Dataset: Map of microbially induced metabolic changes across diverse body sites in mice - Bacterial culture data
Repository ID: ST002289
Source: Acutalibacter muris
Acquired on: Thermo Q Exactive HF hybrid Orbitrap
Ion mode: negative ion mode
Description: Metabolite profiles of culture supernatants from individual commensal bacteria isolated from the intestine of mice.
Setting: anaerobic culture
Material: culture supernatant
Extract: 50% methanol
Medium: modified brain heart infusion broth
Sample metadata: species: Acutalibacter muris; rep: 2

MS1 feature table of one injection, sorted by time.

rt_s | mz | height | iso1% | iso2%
390 | 192.928 | 4.2e4 | - | -
390 | 94.980 | 3.9e4 | - | -
390 | 352.085 | 2.6e4 | - | -
390 | 449.148 | 2.1e4 | - | -
390 | 162.967 | 1.4e4 | - | -
390 | 399.090 | 1.2e4 | - | -
390 | 130.963 | 1.1e4 | - | -
391 | 365.056 | 4.5e4 | 16 | -
391 | 123.911 | 3.5e4 | - | -
391 | 488.059 | 2.9e4 | 20 | -
391 | 112.995 | 2.7e4 | - | -
391 | 602.052 | 1.7e4 | - | -
391 | 194.891 | 1.5e4 | - | -
391 | 381.030 | 1.3e4 | - | -
391 | 333.936 | 1.2e4 | - | -
392 | 297.069 | 1.1e5 | 15 | -
392 | 300.191 | 5.7e4 | 16 | -
392 | 636.816 | 3.0e4 | - | -
392 | 433.043 | 2.9e4 | - | -
392 | 432.855 | 2.8e4 | - | -
392 | 704.804 | 2.2e4 | - | -
392 | 501.030 | 1.8e4 | - | -
392 | 185.056 | 1.8e4 | - | -
392 | 319.051 | 1.7e4 | - | -
392 | 391.207 | 1.3e4 | - | -
392 | 449.017 | 1.2e4 | - | -
392 | 569.017 | 1.2e4 | - | -
392 | 313.043 | 1.2e4 | - | -
392 | 517.004 | 1.1e4 | - | -
392 | 279.134 | 4.9e4 | 17 | -
392 | 112.993 | 2.5e4 | - | -
392 | 368.178 | 2.3e4 | - | -
392 | 327.133 | 1.8e4 | - | -
392 | 165.902 | 1.2e4 | - | -
392 | 436.165 | 1.1e4 | - | -
393 | 280.907 | 9.6e4 | - | -
393 | 410.863 | 9.3e4 | - | -
393 | 466.077 | 6.4e4 | 13 | -
393 | 112.976 | 2.8e4 | - | -
393 | 364.868 | 2.0e4 | - | -
393 | 347.121 | 1.8e4 | - | -
393 | 625.333 | 1.8e4 | 44 | -
393 | 112.993 | 1.7e4 | - | -
393 | 248.887 | 1.5e4 | - | -
393 | 112.665 | 1.3e4 | - | -
393 | 180.927 | 1.2e4 | - | -
393 | 400.086 | 1.2e4 | - | -
393 | 630.798 | 1.1e4 | - | -
393 | 693.320 | 1.1e4 | - | -
393 | 112.975 | 2.7e4 | - | -
393 | 129.962 | 2.5e4 | - | -
393 | 282.905 | 1.4e4 | - | -
393 | 234.831 | 1.1e4 | - | -
393 | 117.928 | 1.0e4 | - | -
394 | 84.990 | 8.8e4 | - | -
394 | 179.055 | 4.7e4 | - | -
394 | 395.892 | 2.1e4 | - | -
394 | 98.906 | 1.2e4 | - | -
395 | 500.842 | 3.2e4 | - | -
395 | 350.892 | 2.8e4 | - | -
395 | 554.853 | 2.6e4 | - | -
395 | 355.161 | 2.4e4 | - | -
395 | 550.038 | 1.5e4 | - | -
395 | 184.915 | 1.1e4 | - | -
395 | 281.110 | 5.7e4 | 10 | -
395 | 420.072 | 3.8e4 | - | -
395 | 414.064 | 3.2e4 | - | -
395 | 268.177 | 2.4e4 | - | -
395 | 482.051 | 2.3e4 | - | -
395 | 256.093 | 2.3e4 | - | -
395 | 112.978 | 1.9e4 | - | -
395 | 314.182 | 1.4e4 | - | -
396 | 534.064 | 2.7e4 | - | -
396 | 349.097 | 1.9e4 | - | -
396 | 266.937 | 1.5e4 | - | -
396 | 417.085 | 1.1e4 | - | -
397 | 130.957 | 9.4e4 | - | -
398 | 329.110 | 5.0e4 | - | -
398 | 192.928 | 3.4e4 | - | -
398 | 330.202 | 2.0e4 | - | -
398 | 249.033 | 1.1e4 | - | -
398 | 389.145 | 1.1e4 | - | -
399 | 458.866 | 1.1e5 | - | -
399 | 510.879 | 7.6e4 | - | -
399 | 526.853 | 7.4e4 | - | -
399 | 324.888 | 6.7e4 | - | -
399 | 226.801 | 5.4e4 | - | -
399 | 316.873 | 4.8e4 | - | -
399 | 256.901 | 4.4e4 | - | -
399 | 338.865 | 4.3e4 | - | -
399 | 444.889 | 3.8e4 | - | -
399 | 406.852 | 3.4e4 | - | -
399 | 248.886 | 3.2e4 | - | -
399 | 226.799 | 3.1e4 | - | -
399 | 228.797 | 2.3e4 | - | -
399 | 244.875 | 6.6e4 | - | -
399 | 314.860 | 5.6e4 | - | -
399 | 356.844 | 4.8e4 | - | -
399 | 182.896 | 4.7e4 | - | -
399 | 144.967 | 4.3e4 | - | -
